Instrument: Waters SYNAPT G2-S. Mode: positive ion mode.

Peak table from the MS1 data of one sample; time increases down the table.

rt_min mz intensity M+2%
3.21 336.121 6.9e2 -
3.21 347.182 5.9e2 -
3.21 315.154 5.8e2 -
3.21 900.581 5.3e2 -
3.23 202.086 3.5e3 -
3.23 318.165 7.6e2 -
3.24 218.081 4.1e3 -
3.24 358.104 6.9e2 -
3.24 384.830 6.6e2 -
3.24 427.178 6.5e2 -
3.26 138.055 1.7e3 -
3.26 403.229 9.7e2 -
3.26 288.203 5.7e2 -
3.26 766.661 5.5e2 -
3.26 259.057 5.4e2 -
3.28 294.826 1.1e3 -
3.28 242.150 7.4e2 -
3.29 644.717 3.3e3 -
3.29 540.736 1.3e3 -
3.29 558.704 5.1e2 -
3.31 173.129 7.6e2 -
3.33 764.665 1.9e3 -
3.33 291.097 1.3e3 -
3.35 209.092 1.1e3 -
3.36 219.134 2.4e3 -
3.36 241.116 1.9e3 -
3.36 329.128 1.6e3 -
3.36 502.782 1.4e3 -
3.36 316.807 8.6e2 -
3.36 796.597 5.0e2 -
3.38 262.888 3.3e3 -
3.38 376.820 2.1e3 -
3.38 287.101 7.3e2 -
3.41 142.939 2.6e3 -
3.41 265.118 9.6e2 -
3.41 676.655 9.0e2 -
3.41 638.702 7.5e2 -
3.41 796.602 5.9e2 -
3.41 180.895 5.6e2 -
3.43 247.122 2.3e3 -
